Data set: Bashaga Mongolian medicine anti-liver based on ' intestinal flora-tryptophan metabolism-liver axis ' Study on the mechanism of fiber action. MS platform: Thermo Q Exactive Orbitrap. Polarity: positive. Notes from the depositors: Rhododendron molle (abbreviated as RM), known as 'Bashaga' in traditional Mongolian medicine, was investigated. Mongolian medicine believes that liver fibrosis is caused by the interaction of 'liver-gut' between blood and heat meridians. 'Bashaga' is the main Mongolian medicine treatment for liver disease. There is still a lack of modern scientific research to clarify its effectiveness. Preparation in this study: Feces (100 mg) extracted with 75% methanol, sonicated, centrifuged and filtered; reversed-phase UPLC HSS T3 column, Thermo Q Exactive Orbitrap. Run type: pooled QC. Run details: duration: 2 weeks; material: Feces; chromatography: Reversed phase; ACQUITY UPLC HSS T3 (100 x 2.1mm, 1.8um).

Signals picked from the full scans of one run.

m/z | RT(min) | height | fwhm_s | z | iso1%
176.9595 | 0.07 | 1.3e6 | 54 | - | -
107.9509 | 0.32 | 7.4e5 | 41 | - | -
297.2790 | 0.47 | 3.7e5 | 11 | - | -
178.9909 | 0.54 | 4.9e5 | 56 | - | -
155.9748 | 0.58 | 1.0e6 | 56 | 1 | 4
141.9529 | 0.83 | 2.0e5 | 13 | - | -
221.9309 | 0.93 | 9.4e5 | 12 | - | -
244.9469 | 0.93 | 8.4e5 | 10 | - | -
249.9259 | 0.93 | 3.9e5 | 14 | - | -
290.9141 | 0.93 | 1.7e5 | 19 | - | -
245.9948 | 0.97 | 2.4e6 | 8 | - | -
304.9691 | 0.97 | 2.4e6 | 8 | - | -
372.9439 | 0.97 | 2.1e6 | 8 | - | -
416.9163 | 0.97 | 2.1e6 | 8 | - | -
348.9414 | 0.97 | 1.7e6 | 6 | - | -
142.0351 | 0.97 | 1.6e6 | 10 | - | -
305.9699 | 0.97 | 1.6e6 | 8 | - | -
263.0099 | 0.97 | 1.5e6 | 10 | - | -
258.9899 | 0.97 | 1.5e6 | 10 | 1 | 29
120.9811 | 0.97 | 1.4e6 | 10 | - | -
259.9748 | 0.97 | 1.2e6 | 6 | - | -
174.0250 | 0.97 | 1.2e6 | 10 | - | -
260.0101 | 0.97 | 1.2e6 | 10 | - | -
306.9665 | 0.97 | 1.1e6 | 8 | - | -
167.0129 | 0.97 | 1.1e6 | 10 | - | -
262.0066 | 0.97 | 1.0e6 | 8 | - | -
417.9172 | 0.97 | 1.0e6 | 8 | - | -
260.9612 | 0.97 | 8.8e5 | 8 | - | -
332.9638 | 0.97 | 7.9e5 | 8 | - | -
129.9793 | 0.97 | 7.6e5 | 12 | - | -
318.9083 | 0.97 | 7.4e5 | 10 | 1 | 25
142.0519 | 0.97 | 7.1e5 | 8 | - | -
349.9428 | 0.97 | 6.7e5 | 6 | - | -
145.0003 | 0.97 | 6.0e5 | 13 | - | -
272.9422 | 0.97 | 3.8e5 | 12 | - | -
162.0076 | 0.97 | 3.6e5 | 10 | - | -
119.0193 | 0.97 | 3.6e5 | 8 | - | -
143.0486 | 0.97 | 3.3e5 | 8 | - | -
272.9030 | 0.97 | 3.2e5 | 12 | - | -
286.9229 | 0.97 | 3.0e5 | 8 | - | -
188.9558 | 0.97 | 2.2e5 | 8 | - | -
237.9715 | 0.97 | 2.1e5 | 10 | - | -
468.9140 | 1.00 | 2.2e6 | 8 | - | -
240.9531 | 1.00 | 2.1e6 | 8 | - | -
284.9255 | 1.00 | 1.9e6 | 8 | - | -
214.9177 | 1.00 | 1.8e6 | 8 | - | -
270.9455 | 1.00 | 1.8e6 | 8 | - | -
330.9310 | 1.00 | 1.6e6 | 8 | - | -
258.9635 | 1.00 | 1.6e6 | 8 | - | -
398.9061 | 1.00 | 1.6e6 | 8 | - | -
269.9487 | 1.00 | 1.5e6 | 8 | - | -
403.9372 | 1.00 | 1.5e6 | 8 | - | -
469.9147 | 1.00 | 1.5e6 | 8 | - | -
382.9281 | 1.00 | 1.4e6 | 8 | - | -
184.9600 | 1.00 | 1.3e6 | 6 | - | -
470.9113 | 1.00 | 1.3e6 | 8 | - | -
423.9552 | 1.00 | 1.2e6 | 8 | - | -
204.9680 | 1.00 | 1.2e6 | 6 | - | -
183.9631 | 1.00 | 1.2e6 | 8 | - | -
232.9284 | 1.00 | 1.1e6 | 8 | - | -
129.0150 | 1.00 | 1.1e6 | 10 | - | -
235.9739 | 1.00 | 1.0e6 | 12 | - | -
242.9507 | 1.00 | 1.0e6 | 8 | - | -
112.1125 | 1.00 | 9.8e5 | 12 | - | -
172.9783 | 1.00 | 9.6e5 | 8 | - | -
111.0062 | 1.00 | 9.0e5 | 10 | - | -
248.9007 | 1.00 | 8.9e5 | 15 | - | -
246.9786 | 1.00 | 8.7e5 | 12 | - | -
263.0028 | 1.00 | 8.5e5 | 8 | - | -
442.9171 | 1.00 | 7.9e5 | 6 | - | -
128.0259 | 1.00 | 7.9e5 | 12 | - | -
314.9533 | 1.00 | 7.9e5 | 8 | - | -
309.9746 | 1.00 | 7.5e5 | 8 | - | -
383.9293 | 1.00 | 6.5e5 | 8 | - | -
259.9646 | 1.00 | 6.3e5 | 8 | - | -
230.9278 | 1.00 | 5.2e5 | 10 | - | -
125.0117 | 1.00 | 5.0e5 | 8 | - | -
220.9436 | 1.00 | 4.7e5 | 8 | - | -
251.9513 | 1.00 | 4.4e5 | 10 | - | -
152.0326 | 1.00 | 3.9e5 | 8 | - | -
214.9125 | 1.00 | 3.5e5 | 10 | - | -
332.9283 | 1.00 | 2.8e5 | 8 | - | -
230.8899 | 1.00 | 2.8e5 | 10 | - | -
124.0874 | 1.00 | 2.4e5 | 8 | - | -
300.8978 | 1.00 | 2.3e5 | 12 | - | -
127.9798 | 1.00 | 1.8e5 | 10 | - | -
126.1029 | 1.04 | 1.3e6 | 6 | - | -
301.0733 | 1.04 | 9.5e5 | 8 | - | -
161.1287 | 1.04 | 6.6e5 | 13 | - | -
129.1025 | 1.04 | 6.1e5 | 11 | - | -
204.1346 | 1.04 | 4.8e5 | 8 | - | -
114.1029 | 1.04 | 4.2e5 | 6 | - | -
215.1504 | 1.04 | 3.8e5 | 8 | - | -
204.9283 | 1.04 | 3.5e5 | 14 | - | -
215.0880 | 1.07 | 1.2e6 | 8 | - | -
168.0770 | 1.11 | 1.7e6 | 11 | - | -
239.1504 | 1.11 | 1.4e6 | 13 | - | -
156.1498 | 1.11 | 1.1e6 | 8 | - | -
110.0718 | 1.11 | 7.1e5 | 13 | - | -
317.1154 | 1.11 | 6.9e5 | 8 | - | -
290.2076 | 1.11 | 5.0e5 | 10 | - | -
170.0928 | 1.11 | 4.3e5 | 13 | - | -
174.1604 | 1.11 | 2.8e5 | 11 | - | -
269.1611 | 1.14 | 2.3e6 | 10 | - | -
182.0928 | 1.14 | 1.8e6 | 10 | - | -
194.1391 | 1.14 | 7.9e5 | 8 | - | -
272.1970 | 1.14 | 6.1e5 | 12 | - | -
210.0877 | 1.14 | 4.9e5 | 8 | - | -
167.1182 | 1.14 | 3.8e5 | 8 | - | -
248.1607 | 1.14 | 2.8e5 | 8 | - | -
106.0504 | 1.18 | 2.1e6 | 10 | - | -
309.1658 | 1.18 | 1.4e6 | 15 | - | -
112.8962 | 1.18 | 8.9e5 | 6 | - | -
392.1666 | 1.18 | 8.6e5 | 10 | - | -
280.1296 | 1.18 | 5.3e5 | 8 | - | -
262.0495 | 1.21 | 1.8e6 | 8 | - | -
273.1447 | 1.21 | 1.7e6 | 12 | - | -
304.1506 | 1.21 | 1.6e6 | 12 | - | -
291.1552 | 1.21 | 1.3e6 | 12 | - | -
105.1109 | 1.21 | 1.3e6 | 8 | - | -
134.0451 | 1.21 | 9.6e5 | 8 | - | -
246.1564 | 1.21 | 8.1e5 | 8 | - | -
175.1444 | 1.21 | 7.3e5 | 13 | - | -
255.1452 | 1.21 | 6.7e5 | 23 | - | -
272.1243 | 1.21 | 6.6e5 | 10 | - | -
210.0433 | 1.21 | 6.4e5 | 8 | - | -
319.1508 | 1.21 | 5.5e5 | 10 | - | -
286.1763 | 1.21 | 5.4e5 | 10 | - | -
131.5425 | 1.21 | 5.4e5 | 8 | - | -
216.0634 | 1.21 | 5.1e5 | 8 | - | -
244.1295 | 1.21 | 4.9e5 | 10 | - | -
158.0926 | 1.21 | 4.8e5 | 23 | - | -
166.1077 | 1.21 | 4.1e5 | 8 | - | -
288.1191 | 1.21 | 3.4e5 | 12 | - | -
242.1864 | 1.21 | 3.2e5 | 8 | - | -
232.1408 | 1.21 | 3.2e5 | 10 | - | -
359.1561 | 1.21 | 2.2e5 | 19 | - | -
224.1131 | 1.25 | 2.4e6 | 8 | - | -
200.0444 | 1.25 | 2.3e6 | 10 | - | -
208.0306 | 1.25 | 2.3e6 | 8 | - | -
192.0555 | 1.25 | 2.2e6 | 8 | - | -
180.0868 | 1.25 | 2.2e6 | 12 | - | -
288.2283 | 1.25 | 2.1e6 | 8 | - | -
132.0658 | 1.25 | 2.0e6 | 10 | - | -
199.0253 | 1.25 | 2.0e6 | 6 | - | -
258.1099 | 1.25 | 1.9e6 | 10 | - | -
193.1186 | 1.25 | 1.8e6 | 10 | - | -
305.1246 | 1.25 | 1.7e6 | 8 | - | -
260.1971 | 1.25 | 1.7e6 | 10 | - | -
200.1760 | 1.25 | 1.6e6 | 8 | - | -
415.0537 | 1.25 | 1.5e6 | 10 | - | -
249.1270 | 1.25 | 1.4e6 | 8 | - | -
194.1026 | 1.25 | 1.4e6 | 10 | - | -
272.9636 | 1.25 | 1.3e6 | 8 | - | -
192.1233 | 1.25 | 1.3e6 | 14 | - | -
333.1657 | 1.25 | 1.3e6 | 10 | - | -
183.0503 | 1.25 | 1.3e6 | 8 | - | -
275.1603 | 1.25 | 1.2e6 | 14 | - | -
233.9823 | 1.25 | 1.2e6 | 12 | - | -
303.1554 | 1.25 | 1.1e6 | 10 | - | -
239.1392 | 1.25 | 1.1e6 | 14 | - | -
247.1654 | 1.25 | 1.1e6 | 10 | - | -
134.0603 | 1.25 | 1.0e6 | 8 | - | -
143.0191 | 1.25 | 1.0e6 | 10 | - | -
321.1295 | 1.25 | 1.0e6 | 12 | - | -
204.0975 | 1.25 | 1.0e6 | 12 | - | -
196.1083 | 1.25 | 1.0e6 | 10 | - | -
214.1188 | 1.25 | 9.3e5 | 6 | - | -
167.0817 | 1.25 | 9.0e5 | 12 | - | -
234.1086 | 1.25 | 8.4e5 | 12 | - | -
302.1349 | 1.25 | 8.2e5 | 12 | - | -
217.1550 | 1.25 | 8.1e5 | 12 | - | -
275.9930 | 1.25 | 7.8e5 | 21 | - | -
203.1394 | 1.25 | 7.5e5 | 10 | - | -
230.1866 | 1.25 | 7.3e5 | 8 | - | -
303.1774 | 1.25 | 7.2e5 | 8 | - | -
289.1872 | 1.25 | 7.1e5 | 8 | - | -
262.1400 | 1.25 | 7.0e5 | 12 | - | -
261.1447 | 1.25 | 7.0e5 | 14 | - | -
253.0006 | 1.25 | 6.7e5 | 10 | - | -
219.1704 | 1.25 | 6.7e5 | 8 | - | -
222.1343 | 1.25 | 6.3e5 | 21 | - | -
286.1399 | 1.25 | 5.9e5 | 14 | - | -
326.1448 | 1.25 | 5.9e5 | 10 | - | -
233.1497 | 1.25 | 5.6e5 | 16 | - | -
239.1141 | 1.25 | 5.2e5 | 8 | - | -
296.1342 | 1.25 | 4.6e5 | 12 | - | -
279.0002 | 1.25 | 4.4e5 | 12 | - | -
262.9852 | 1.25 | 4.4e5 | 10 | - | -
276.1558 | 1.25 | 4.2e5 | 27 | - | -
240.0982 | 1.25 | 3.8e5 | 8 | - | -
263.1603 | 1.25 | 3.4e5 | 14 | - | -
259.1654 | 1.25 | 3.3e5 | 8 | - | -
234.9902 | 1.28 | 2.4e6 | 12 | - | -
113.0714 | 1.28 | 2.3e6 | 10 | - | -
166.0535 | 1.28 | 2.1e6 | 8 | - | -
208.1181 | 1.28 | 2.1e6 | 12 | - | -
134.0814 | 1.28 | 2.0e6 | 10 | - | -
236.1131 | 1.28 | 1.2e6 | 16 | - | -
158.0814 | 1.28 | 8.9e5 | 19 | - | -
